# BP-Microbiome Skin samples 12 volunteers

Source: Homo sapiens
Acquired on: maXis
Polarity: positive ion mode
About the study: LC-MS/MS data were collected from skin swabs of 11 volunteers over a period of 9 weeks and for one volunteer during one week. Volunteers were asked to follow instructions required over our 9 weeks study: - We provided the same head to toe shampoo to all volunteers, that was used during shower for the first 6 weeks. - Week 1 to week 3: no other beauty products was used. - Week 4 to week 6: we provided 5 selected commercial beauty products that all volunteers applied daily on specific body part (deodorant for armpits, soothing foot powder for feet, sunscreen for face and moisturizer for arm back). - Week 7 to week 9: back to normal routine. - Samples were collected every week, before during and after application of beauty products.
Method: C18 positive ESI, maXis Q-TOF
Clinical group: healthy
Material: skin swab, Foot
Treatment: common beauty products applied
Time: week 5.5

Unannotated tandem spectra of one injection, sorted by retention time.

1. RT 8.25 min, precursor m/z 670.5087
109.1074(38)|140.0722(46)|173.1351(56)|180.1095(41)|184.8870(73)|232.1621(41)|281.0251(45)|335.0531(54)|335.1477(41)|367.1195(39)|389.2340(41)|389.2615(41)|425.3447(44)|453.3337(62)|506.3307(39)|597.2037(41)|667.9699(44)|670.5078(100)

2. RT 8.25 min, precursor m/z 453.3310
80.9451(13)|173.1247(11)|175.1525(14)|190.9008(9)|199.1512(13)|208.9100(16)|256.0521(12)|284.9041(12)|315.1091(12)|328.8633(11)|338.7750(9)|388.6851(18)|408.7614(15)|423.7513(16)|430.6954(15)|439.1028(10)|447.5367(11)|453.3326(100)

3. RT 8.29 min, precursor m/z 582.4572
74.9404(23)|117.0955(25)|127.1461(32)|131.1082(22)|169.1975(18)|211.1312(21)|275.1607(20)|299.1404(23)|373.3391(20)|409.3203(21)|431.2071(18)|453.8926(19)|488.7365(23)|537.4274(42)|545.4197(19)|565.4545(22)|580.1873(19)|582.4590(100)

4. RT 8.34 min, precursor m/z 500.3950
95.0950(29)|101.0555(29)|110.0710(35)|133.1006(29)|137.0630(36)|163.1145(34)|183.1289(31)|209.1120(26)|227.1348(32)|268.1330(26)|281.1952(27)|301.2105(25)|405.7247(25)|434.8393(32)|465.3583(37)|467.3662(28)|483.3734(100)|484.3861(41)

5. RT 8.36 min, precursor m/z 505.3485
130.1585(21)|133.0915(24)|140.0700(19)|239.2335(19)|252.8779(23)|293.9986(21)|327.2971(22)|336.8095(19)|373.3316(22)|407.1436(20)|426.8058(20)|435.4200(20)|468.3683(23)|486.4016(19)|487.8188(26)|489.3431(20)|503.3831(20)|505.3502(100)

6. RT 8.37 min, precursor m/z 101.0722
100.5147(45)|101.0690(100)

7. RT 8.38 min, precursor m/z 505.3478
112.1243(9)|162.0625(13)|163.1144(10)|218.9169(8)|244.8434(8)|297.9038(9)|310.8255(9)|313.2801(10)|320.8679(9)|331.7209(12)|388.2500(9)|389.0495(9)|453.8458(11)|463.3605(8)|466.3780(10)|467.3745(8)|487.8095(8)|505.3499(100)

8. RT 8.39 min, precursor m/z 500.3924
132.8896(26)|149.0995(31)|158.9571(27)|165.0522(34)|167.1133(43)|177.1364(33)|190.9035(26)|199.1455(32)|200.8604(31)|209.1169(35)|216.9301(37)|349.8035(30)|387.2518(29)|403.0779(28)|465.3558(100)|465.4511(28)|466.4120(33)|467.3561(27)

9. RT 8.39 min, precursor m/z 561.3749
132.9882(20)|133.0822(17)|137.0582(20)|167.9354(27)|175.1550(16)|177.1179(28)|216.0673(16)|217.1176(20)|299.3019(16)|387.2401(16)|418.3219(22)|427.7340(20)|518.2720(19)|523.4214(18)|528.5002(21)|548.4507(17)|559.3905(25)|561.3730(100)

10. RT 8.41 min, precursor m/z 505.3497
171.1216(21)|224.8986(18)|283.2689(18)|314.2723(45)|314.8090(23)|318.0659(18)|323.2275(18)|349.2757(20)|389.2455(18)|413.2549(18)|419.9049(28)|426.8052(18)|438.8234(18)|453.7865(22)|469.3621(20)|489.7960(25)|503.3245(18)|505.3506(100)

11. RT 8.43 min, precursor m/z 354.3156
95.0851(57)|97.0492(84)|99.0610(51)|117.0740(76)|158.9752(100)|216.9272(96)|286.9040(41)|313.3014(76)|319.9157(72)|331.3041(43)|332.3076(37)|349.3017(62)

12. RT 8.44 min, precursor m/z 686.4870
135.1149(32)|153.0897(48)|187.0965(32)|201.1648(27)|204.1845(28)|227.1292(100)|243.1249(28)|313.2730(34)|339.3568(38)|397.2137(43)|413.2165(70)|414.2334(31)|415.2293(28)|415.3022(38)|484.3686(42)|647.4750(28)|651.4723(37)|684.4494(30)

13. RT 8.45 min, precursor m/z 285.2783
77.9454(60)|89.0602(43)|97.0649(69)|97.1021(100)|105.0327(63)|107.0984(70)|115.9624(59)|121.1002(35)|135.9712(37)|162.1030(61)|163.1474(61)|226.1077(49)|240.2398(40)|240.8534(37)|247.2320(60)|252.2616(48)|261.8903(47)|266.2611(69)

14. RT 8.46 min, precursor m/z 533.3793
89.0621(17)|148.0213(19)|182.8894(15)|233.1143(15)|244.9834(22)|251.1344(20)|252.1985(15)|275.0782(16)|299.7699(20)|367.3138(15)|389.2614(18)|403.2097(17)|478.3806(20)|495.3951(16)|497.3726(27)|518.3445(15)|531.3592(22)|533.3840(100)

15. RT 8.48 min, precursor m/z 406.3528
109.1116(48)|149.0565(76)|151.0967(35)|168.0541(51)|179.0919(40)|201.1650(59)|213.0943(49)|238.0941(100)|259.0095(52)|357.3509(51)|379.8163(27)|389.3359(31)|390.2939(69)|390.3410(76)

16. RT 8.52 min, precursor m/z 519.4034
81.0305(34)|101.0959(43)|115.1120(91)|117.0944(29)|159.1553(34)|173.1550(100)|173.1747(41)|185.1331(32)|214.1565(40)|231.1949(76)|269.7238(47)|298.7383(30)|299.2505(37)|313.9140(36)|369.2977(36)|405.3203(33)|449.3290(36)|517.4264(32)

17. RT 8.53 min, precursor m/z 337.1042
123.0837(31)|132.9882(29)|149.0316(12)|157.1901(4)|184.8843(25)|196.8713(32)|198.9689(29)|223.2057(29)|256.2589(38)|277.2918(30)|296.3243(28)|298.3090(30)|298.3639(17)|337.1010(100)

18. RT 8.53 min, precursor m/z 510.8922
97.0121(34)|97.1021(40)|115.1116(74)|117.0891(100)|125.0944(33)|179.1105(38)|181.0873(35)|182.8922(34)|209.1256(31)|231.1994(32)|247.0164(32)|260.8683(32)|273.2646(30)|283.1787(32)|287.8208(38)|487.3576(31)|503.3649(34)|508.3578(32)

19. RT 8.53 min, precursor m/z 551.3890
95.0097(14)|117.9597(15)|123.0396(12)|133.1006(15)|144.0766(15)|149.1287(16)|170.9969(15)|221.9245(19)|281.1418(18)|363.9649(18)|433.3026(13)|491.8531(13)|499.4788(18)|506.2816(14)|534.4951(12)|536.9798(16)|549.3831(64)|551.3905(100)

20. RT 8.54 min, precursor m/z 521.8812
76.0736(34)|81.0327(42)|114.9841(35)|115.1123(75)|117.0933(40)|124.0139(39)|157.1203(38)|173.1535(63)|214.1531(100)|231.1962(60)|243.1697(42)|265.1399(52)|265.1722(39)|272.8408(34)|307.2400(52)|308.2478(68)|347.2876(40)|425.3527(36)

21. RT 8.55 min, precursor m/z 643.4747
125.0966(47)|143.0880(53)|157.1028(47)|163.1119(43)|171.1018(46)|177.1153(51)|189.1122(100)|227.1237(72)|327.2572(47)|370.2355(56)|387.2360(95)|388.2397(48)|415.2780(45)|483.3684(71)|599.4402(49)|625.4766(43)|626.4792(69)|636.4897(51)

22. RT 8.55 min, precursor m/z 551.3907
89.0583(14)|117.9575(11)|155.0985(15)|193.1209(13)|196.1384(12)|243.1325(12)|243.1542(18)|265.1593(13)|383.7468(12)|413.9988(14)|432.3759(16)|521.1362(12)|527.9977(15)|536.3441(13)|541.4119(14)|549.3826(34)|549.4335(14)|551.3894(100)

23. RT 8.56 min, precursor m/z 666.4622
95.0736(50)|185.1384(42)|214.1472(64)|228.2020(41)|265.1366(39)|269.1591(41)|379.0724(43)|409.2128(73)|436.8477(45)|441.3257(39)|470.7198(46)|482.3628(44)|533.3832(47)|599.4226(48)|616.9716(45)|649.6014(39)|663.4601(97)|666.4528(100)

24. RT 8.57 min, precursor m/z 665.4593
87.0438(30)|186.1298(28)|233.1689(31)|243.1760(48)|255.2226(30)|301.2139(30)|308.2654(30)|326.7901(37)|368.2670(34)|409.2137(28)|410.7937(27)|427.8165(28)|471.8680(27)|527.6965(27)|588.2743(29)|599.4280(48)|658.4835(34)|665.4607(100)

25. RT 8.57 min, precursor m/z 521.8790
95.0988(50)|115.1131(100)|117.0891(45)|173.1556(70)|185.1335(52)|186.1434(54)|190.9063(48)|214.1518(94)|215.1304(58)|243.1729(53)|249.2052(55)|264.2710(74)|269.7173(49)|342.2968(51)|382.3309(63)|479.3944(45)|513.3692(87)|519.3591(46)

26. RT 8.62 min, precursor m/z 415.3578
95.0873(16)|105.0675(18)|147.1208(13)|161.1353(13)|184.8981(12)|188.1506(15)|196.1192(16)|201.1680(11)|219.2086(10)|243.1670(17)|272.2046(13)|314.2949(12)|356.3185(16)|393.0443(16)|396.4121(31)|397.3423(18)|413.2654(13)|415.3539(100)

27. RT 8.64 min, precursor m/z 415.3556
95.0854(71)|107.9663(84)|124.1313(39)|157.1179(54)|184.8871(58)|203.9319(100)|278.9727(67)|284.8203(59)|288.9179(47)|323.7247(70)|380.3239(47)|387.8000(47)|396.4167(96)|397.4267(70)|398.3347(41)|413.2824(86)|413.3400(45)|415.3588(78)

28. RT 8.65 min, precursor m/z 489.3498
82.9443(15)|83.0856(21)|101.0755(16)|113.0567(17)|142.0958(15)|193.1238(14)|233.1170(33)|234.1191(24)|251.1390(18)|287.1298(17)|295.0971(17)|329.7544(19)|381.8529(20)|402.0930(15)|426.8220(15)|487.3992(19)|487.8169(17)|489.3555(100)

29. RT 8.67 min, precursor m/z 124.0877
91.0979(18)|105.0327(24)|107.0594(28)|124.0885(100)

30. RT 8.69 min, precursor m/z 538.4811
181.0876(70)|258.2490(84)|266.2467(81)|284.1837(67)|284.2538(100)|292.3005(84)|314.2668(75)|362.2268(89)|364.8687(68)|381.4108(70)|388.8583(78)|447.8067(67)|471.1436(73)|505.3480(87)|520.4704(87)|521.4970(77)|524.4282(68)|535.3236(68)

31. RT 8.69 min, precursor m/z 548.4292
115.1120(100)|115.9648(43)|120.0940(40)|145.1024(49)|173.1525(88)|174.1528(42)|184.8873(35)|204.1594(34)|214.1521(37)|217.8099(40)|243.1826(40)|264.1799(40)|289.2293(37)|311.2258(41)|328.2592(39)|513.8746(39)|529.3838(37)|540.3904(59)

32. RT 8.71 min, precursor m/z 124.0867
95.8935(17)|124.0880(100)

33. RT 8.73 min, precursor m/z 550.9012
81.0291(25)|101.0953(28)|115.1118(100)|117.0931(29)|173.1530(61)|174.1580(23)|175.1281(24)|214.1546(39)|231.1937(33)|241.1988(21)|243.1742(33)|272.1923(43)|301.2170(43)|330.2379(37)|527.9882(24)|542.3881(37)|548.4631(73)|550.8994(58)

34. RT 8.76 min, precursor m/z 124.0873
123.0961(21)|123.9629(14)|123.9806(14)|124.0394(33)|124.0860(100)

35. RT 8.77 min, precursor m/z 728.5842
117.0911(47)|126.1415(50)|135.0824(41)|158.9620(45)|161.0819(46)|227.1989(50)|265.1656(47)|273.1624(45)|285.1421(47)|371.2213(45)|387.8777(46)|443.7341(45)|583.8892(44)|659.4828(42)|711.5588(45)|723.1929(45)|726.5719(50)|728.5884(100)

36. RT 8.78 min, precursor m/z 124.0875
99.0867(3)|124.0862(100)

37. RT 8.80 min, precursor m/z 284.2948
149.0583(17)|168.0357(20)|223.1611(17)|226.9576(23)|238.8768(13)|240.8720(15)|241.1158(18)|266.2774(20)|279.8965(19)|284.2982(100)

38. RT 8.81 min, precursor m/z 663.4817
99.0828(54)|108.0861(64)|115.1157(52)|173.1501(100)|211.1283(50)|233.1850(70)|235.1523(57)|239.2703(51)|243.1729(63)|291.2033(54)|301.7178(50)|310.7170(59)|374.7155(52)|475.4027(52)|505.3740(53)|598.4918(53)|658.4937(51)|659.8156(67)

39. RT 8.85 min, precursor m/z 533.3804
90.9789(32)|101.0714(20)|158.9597(25)|184.8978(27)|226.9507(25)|226.9785(24)|227.1252(19)|229.0136(20)|244.8435(27)|327.1242(25)|359.0324(23)|465.3569(28)|482.3018(37)|495.4032(37)|516.4771(24)|531.4247(25)|531.4797(24)|533.3843(100)

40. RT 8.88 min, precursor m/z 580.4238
87.0493(40)|115.1121(100)|117.0939(49)|129.0495(30)|135.0987(36)|135.9689(33)|173.1540(82)|175.1340(34)|214.1538(35)|233.1718(61)|243.1829(49)|255.1557(30)|270.2169(32)|289.2368(32)|301.2164(55)|357.2867(31)|569.4301(44)|577.9484(32)

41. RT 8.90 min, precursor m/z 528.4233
99.0511(25)|133.0845(19)|158.9613(22)|163.1119(29)|167.1107(25)|180.1068(21)|184.8816(20)|185.8831(19)|190.9014(21)|209.1166(54)|212.0855(24)|241.0354(23)|273.1791(25)|327.1926(37)|393.3078(20)|493.3922(100)|494.3860(22)|512.4191(22)

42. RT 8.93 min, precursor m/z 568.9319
115.1123(36)|117.0977(30)|145.1283(36)|173.1539(48)|175.1324(29)|183.1125(27)|214.1559(43)|226.9572(31)|232.2164(35)|264.2646(48)|268.2650(43)|280.2621(100)|281.2650(49)|292.2792(27)|314.2665(51)|534.4906(32)|552.4965(74)|553.5005(42)

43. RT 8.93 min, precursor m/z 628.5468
90.9783(70)|151.1502(70)|167.1027(100)|177.1210(68)|184.8955(69)|193.1227(71)|226.9513(64)|273.1427(66)|294.2776(74)|376.2211(72)|392.7753(81)|410.3581(82)|449.3590(65)|509.3227(69)|593.4536(96)|610.5539(69)|611.5511(81)|612.5153(93)

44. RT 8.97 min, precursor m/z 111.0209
99.5119(57)|100.0170(51)|100.5107(54)|108.5181(100)|109.5169(33)

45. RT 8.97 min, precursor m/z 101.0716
100.0767(29)|101.0708(100)

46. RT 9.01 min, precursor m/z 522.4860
95.0155(41)|151.0747(43)|157.1004(53)|160.1173(45)|190.9024(82)|206.9150(45)|216.9186(43)|238.2597(57)|281.2699(67)|294.2815(44)|312.2924(45)|328.8958(46)|356.8399(61)|381.3326(42)|407.3239(51)|504.4567(75)|504.4868(47)|522.4891(100)

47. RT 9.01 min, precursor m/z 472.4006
97.0650(53)|115.1014(79)|125.0602(100)|138.9103(44)|141.0929(57)|143.0698(62)|158.9698(47)|173.1378(55)|175.0249(46)|184.8925(54)|216.9157(48)|284.8237(73)|338.9471(54)|424.9103(43)|437.3612(78)|455.3634(63)|456.3695(87)|472.4024(76)

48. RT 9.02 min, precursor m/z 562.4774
90.9784(24)|140.0676(18)|158.9622(22)|181.9552(18)|184.8926(19)|277.1462(22)|280.8852(20)|298.8792(22)|394.7601(18)|401.3359(22)|506.2101(20)|527.4592(18)|534.9089(27)|545.4014(18)|559.6203(28)|560.3824(19)|560.9095(27)|562.4781(100)

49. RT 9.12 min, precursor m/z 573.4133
85.0651(34)|133.0868(36)|151.1479(30)|177.1338(24)|200.9590(32)|215.1391(26)|250.8995(33)|271.2603(29)|282.2794(26)|284.2970(31)|317.1712(80)|369.3587(28)|385.2425(25)|527.9977(34)|553.4401(30)|559.4083(25)|571.7950(33)|573.4127(100)

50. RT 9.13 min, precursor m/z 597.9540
101.0715(49)|101.0975(45)|115.1120(79)|117.0898(85)|173.1544(100)|204.1534(48)|214.8914(47)|249.2053(50)|265.2760(45)|352.8293(57)|382.7819(50)|384.8656(51)|385.2245(59)|428.7257(45)|429.2915(53)|547.4414(62)|593.3286(57)|596.4042(48)

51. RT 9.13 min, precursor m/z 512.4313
83.0877(32)|101.0975(39)|113.1371(31)|119.0895(29)|132.9951(36)|133.1075(28)|147.0314(33)|175.1121(26)|180.9536(30)|193.1236(32)|195.1358(35)|211.1337(100)|212.1349(78)|226.9875(31)|254.2675(27)|283.1788(34)|298.1649(27)|352.8144(27)

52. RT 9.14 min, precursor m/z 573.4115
90.9784(100)|134.1024(87)|183.0132(62)|199.1456(65)|202.8914(88)|233.1160(67)|256.9819(76)|257.2145(86)|299.2574(72)|328.2112(80)|361.9124(77)|402.7390(77)|460.8140(62)|537.9939(65)|545.8843(76)|563.0350(63)|571.4275(72)|571.4769(69)

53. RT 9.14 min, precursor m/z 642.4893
113.1349(57)|115.1127(100)|117.0977(55)|120.9865(54)|145.1237(66)|156.8389(56)|173.1526(83)|176.7902(65)|185.1350(54)|214.1635(52)|310.2267(68)|349.7926(54)|369.2596(53)|388.2777(61)|402.8188(62)|583.8997(81)|597.4274(52)|640.5216(58)

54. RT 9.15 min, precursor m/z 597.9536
115.1115(100)|116.1231(62)|151.1114(46)|164.9962(40)|173.1529(81)|210.1907(38)|226.9606(42)|231.1926(48)|233.1841(37)|249.2080(38)|269.7164(43)|270.2187(37)|272.1971(37)|289.2357(45)|317.1734(68)|412.7947(44)|418.7859(43)|531.6679(43)

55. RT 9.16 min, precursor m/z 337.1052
97.1022(47)|101.0575(15)|197.0248(20)|256.2622(40)|263.1821(46)|263.2724(53)|302.7928(18)|319.2550(34)|328.0635(10)|337.1065(100)

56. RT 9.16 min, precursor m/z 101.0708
101.0715(100)

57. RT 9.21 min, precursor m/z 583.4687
89.0584(43)|123.1146(40)|124.1247(51)|136.1220(53)|263.2529(50)|280.2638(100)|280.2909(51)|283.1854(42)|294.2716(42)|310.8676(43)|322.8846(53)|328.2812(41)|400.7307(45)|503.4897(49)|565.5518(47)|566.5140(56)|566.5454(58)|567.5097(64)

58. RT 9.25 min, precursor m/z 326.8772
90.9803(59)|134.0126(28)|158.9660(100)|160.8929(47)|162.9065(50)|177.0016(39)|198.9100(15)|230.8887(26)|233.9010(59)|251.9398(37)|261.8967(37)|281.9056(41)|282.8459(46)|284.9075(28)|309.2470(26)|325.2251(19)

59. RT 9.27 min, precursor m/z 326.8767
90.9766(100)|158.9609(82)|162.9066(33)|184.9819(42)|190.0396(41)|190.9079(67)|192.8755(27)|216.1290(32)|225.8840(14)|243.8836(25)|261.8828(33)|265.8886(61)|277.3187(5)|279.2288(46)|279.9047(45)|307.1883(63)|308.2658(52)|311.2678(36)

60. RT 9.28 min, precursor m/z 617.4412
115.1122(36)|132.9907(50)|171.1375(38)|209.1230(26)|216.9189(36)|288.2024(26)|303.1945(29)|321.1122(27)|362.7718(32)|392.8197(34)|503.2898(37)|505.4462(30)|525.8129(28)|577.3091(33)|579.4845(29)|581.4387(28)|614.4831(28)|617.4364(100)
